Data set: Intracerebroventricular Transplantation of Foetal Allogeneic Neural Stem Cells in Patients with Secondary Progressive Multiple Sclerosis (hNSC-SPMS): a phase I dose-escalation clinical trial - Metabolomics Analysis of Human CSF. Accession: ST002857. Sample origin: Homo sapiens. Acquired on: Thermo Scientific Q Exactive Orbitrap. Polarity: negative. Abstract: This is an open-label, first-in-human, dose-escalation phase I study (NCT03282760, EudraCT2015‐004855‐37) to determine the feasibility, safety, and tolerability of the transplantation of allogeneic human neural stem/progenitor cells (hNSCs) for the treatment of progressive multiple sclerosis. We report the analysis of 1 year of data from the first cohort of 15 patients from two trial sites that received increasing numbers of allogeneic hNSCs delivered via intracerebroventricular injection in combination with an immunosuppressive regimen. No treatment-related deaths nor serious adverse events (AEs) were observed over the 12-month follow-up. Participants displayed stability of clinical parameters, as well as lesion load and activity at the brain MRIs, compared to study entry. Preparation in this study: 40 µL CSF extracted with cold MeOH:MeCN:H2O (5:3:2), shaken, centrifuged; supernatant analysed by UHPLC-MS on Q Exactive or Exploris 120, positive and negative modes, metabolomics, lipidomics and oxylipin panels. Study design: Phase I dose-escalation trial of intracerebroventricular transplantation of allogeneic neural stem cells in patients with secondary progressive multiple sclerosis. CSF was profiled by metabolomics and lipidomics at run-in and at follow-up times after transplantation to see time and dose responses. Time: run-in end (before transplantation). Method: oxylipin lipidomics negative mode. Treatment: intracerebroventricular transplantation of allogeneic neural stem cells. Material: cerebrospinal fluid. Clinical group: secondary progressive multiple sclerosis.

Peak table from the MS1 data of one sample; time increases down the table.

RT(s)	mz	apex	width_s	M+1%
261	517.0460	6.7e4	3	40
261	459.0070	6.5e4	3	-
261	318.9803	4.6e4	2	-
261	437.0246	4.2e4	3	-
261	527.0753	3.3e4	2	-
261	231.9315	2.4e4	20	-
262	409.2725	8.5e4	3	24
262	521.0826	2.4e5	2	48
262	585.0990	1.1e5	2	43
262	575.0700	7.2e4	2	44
262	367.0140	3.7e4	2	-
262	407.2570	8.5e4	2	-
262	226.9866	5.6e4	4	-
262	409.2542	2.8e4	1	-
263	313.1643	2.1e4	2	-
263	455.0722	6.6e4	4	-
264	357.0138	2.8e5	4	39
264	168.0188	2.5e5	3	-
264	427.0673	2.1e5	3	26
264	136.9720	1.7e5	2	-
264	477.1290	1.6e5	2	-
264	132.9756	1.1e5	2	-
264	212.0451	1.1e5	4	-
264	449.0610	5.5e4	7	-
264	165.8153	2.8e5	2	-
264	377.2729	2.7e5	28	32
264	376.0420	2.2e5	4	-
264	166.8105	2.0e5	2	-
264	193.0351	1.6e5	2	-
264	166.7747	1.5e5	2	-
264	152.9671	1.5e5	2	-
264	179.0190	1.3e5	3	-
264	150.8108	1.3e5	1	-
264	169.0156	1.2e5	3	-
264	233.0279	1.1e5	4	-
264	164.5878	1.1e5	3	-
264	151.9873	1.1e5	2	-
264	233.0154	9.0e4	3	-
264	358.9933	7.5e4	3	-
264	136.0466	6.8e4	4	-
264	326.1874	5.4e4	11	-
264	134.0347	5.0e4	3	-
264	153.0019	2.9e5	3	-
264	137.0262	2.8e5	3	-
264	487.0217	1.5e5	2	-
264	632.0363	1.3e5	4	-
264	409.0216	1.1e5	4	-
264	377.0387	1.0e5	3	-
264	301.0054	9.8e4	2	-
264	213.0426	9.3e4	3	-
264	164.5993	8.3e4	2	-
264	165.4930	8.1e4	3	-
264	145.0858	7.2e4	3	-
264	213.0248	6.5e4	4	-
264	165.6598	6.1e4	3	-
265	593.1221	1.0e5	7	-
265	224.0314	2.0e5	10	-
265	187.0968	1.2e5	2	-
265	164.4236	7.4e4	3	-
265	195.0144	7.1e4	1	-
265	155.0816	6.8e4	4	-
265	451.0225	8.6e4	1	-
265	171.1017	8.3e4	24	-
266	173.0808	5.7e4	6	-
266	465.1096	4.6e4	2	-
266	159.1017	4.5e4	2	-
266	112.0390	4.1e4	2	-
266	731.1772	4.0e4	2	-
266	311.2592	3.6e4	2	-
266	250.1448	1.3e5	2	-
266	150.0662	7.5e4	76	-
266	131.0701	5.5e4	5	-
266	141.0658	4.7e4	22	-
266	215.0093	4.4e4	14	-
266	633.0371	4.3e4	1	-
266	125.0707	3.8e4	2	-
266	635.0369	1.4e5	2	53
266	151.0499	6.2e4	3	-
266	323.2201	4.7e4	2	-
266	153.1023	4.2e4	3	-
267	645.0659	2.6e5	3	59
267	523.0614	1.2e5	2	-
267	271.2279	6.8e4	5	-
267	218.9818	6.5e4	5	-
267	159.8928	4.7e4	2	-
267	493.0695	4.5e4	1	-
267	407.2569	4.2e4	2	-
267	157.0973	3.6e4	1	-
267	153.0660	3.2e4	2	-
267	216.1236	3.0e4	1	-
267	289.9369	2.3e4	1	-
267	583.4327	1.1e5	5	-
267	199.1334	6.3e4	5	-
267	421.0300	4.3e4	2	-
267	499.0898	3.9e4	2	-
267	418.2895	7.1e4	3	-
268	305.1760	6.3e4	1	-
268	379.1559	2.2e5	7	19
268	717.1052	1.4e5	2	43
268	491.1074	9.5e4	3	-
268	657.1581	7.9e4	24	-
268	659.0274	6.5e4	2	-
268	583.1384	5.8e4	14	-
268	143.0702	5.8e4	23	-
268	323.1689	4.4e4	5	-
268	347.0114	3.2e5	2	-
268	388.2839	3.1e5	3	26
268	452.0721	3.1e5	3	29
268	453.0377	2.6e5	2	41
268	350.9705	2.6e5	2	-
268	208.9752	2.5e5	3	-
268	465.0554	2.4e5	2	-
268	503.0692	2.4e5	3	42
268	539.0940	2.2e5	2	-
268	689.1105	1.8e5	2	52
268	761.1504	1.7e5	2	69
268	301.0057	1.7e5	3	20
268	487.0540	1.7e5	2	-
268	279.1637	1.5e5	3	-
268	434.1443	1.5e5	2	-
268	363.0422	1.1e5	3	-
268	171.0265	1.1e5	5	-
268	634.0149	1.1e5	2	-
268	287.0444	9.5e4	3	-
268	491.0899	9.2e4	3	-
268	493.0862	8.6e4	3	-
268	128.9583	8.3e4	3	-
268	667.0478	7.9e4	3	65
268	519.1401	7.9e4	3	-
268	507.1037	6.2e4	3	-
268	489.1097	5.9e4	3	-
268	480.9736	5.9e4	3	-
268	473.1089	5.1e4	3	-
268	505.1243	4.9e4	3	-
268	102.7794	4.3e4	3	-
268	114.9327	3.9e4	5	-
269	701.2522	2.4e5	3	56
269	477.0931	2.4e5	3	41
269	465.0923	2.3e5	3	35
269	360.0836	2.1e5	3	-
269	305.9637	1.9e5	2	-
269	274.9715	1.8e5	2	-
269	507.1391	1.7e5	3	33
269	180.9723	1.4e5	4	-
269	540.0939	1.4e5	2	-
269	361.0811	1.4e5	3	-
269	306.9612	1.4e5	2	-
269	389.2808	1.3e5	2	-
269	505.0516	1.0e5	5	-
269	244.9971	9.4e4	3	-
269	388.8658	9.1e4	2	-
269	641.1074	8.5e4	2	-
269	102.9554	8.2e4	3	-
269	565.0176	7.9e4	2	-
269	302.0229	7.7e4	2	-
269	390.2602	7.1e4	2	-
269	145.0495	6.7e4	5	-
269	233.9238	6.6e4	2	-
269	489.0009	5.7e4	3	-
269	209.9752	5.5e4	2	-
269	739.0860	5.5e4	2	-
269	159.9779	5.2e4	19	-
269	160.9727	5.0e4	3	-
269	405.0881	4.8e4	2	-
269	227.1649	4.3e4	20	-
269	127.0367	4.1e4	6	-
269	161.0448	3.2e4	4	-
269	434.1301	2.3e5	3	-
269	226.9863	2.2e5	3	-
269	501.0513	1.4e5	4	42
269	433.0123	1.4e5	3	32
269	525.0393	1.3e5	3	-
269	527.0200	1.1e5	2	-
269	488.1077	1.1e5	3	-
269	417.0710	9.6e4	3	-
269	469.0432	8.7e4	3	-
269	443.0121	8.0e4	4	-
269	473.0295	6.8e4	3	-
269	223.3753	3.1e4	3	-
269	104.9524	2.9e4	5	-
269	447.0642	3.2e5	5	-
269	353.2009	2.1e5	3	-
269	569.0667	9.4e4	3	-
269	483.0595	8.4e4	3	-
269	302.9854	7.7e4	3	-
269	421.0310	7.4e4	2	-
269	369.1269	7.0e4	6	-
269	266.9628	6.7e4	3	-
269	558.9890	6.1e4	3	-
269	248.9603	6.0e4	24	-
269	127.0388	3.2e4	2	-
269	389.8865	1.9e5	3	-
269	201.1128	4.5e4	1	-
270	523.0615	1.9e5	2	26
270	117.9274	1.0e5	21	-
270	313.2383	5.9e4	3	-
270	154.0863	4.1e4	19	-
270	125.0344	3.4e4	19	-
270	729.4795	4.7e4	2	-
270	132.0555	2.5e4	8	-
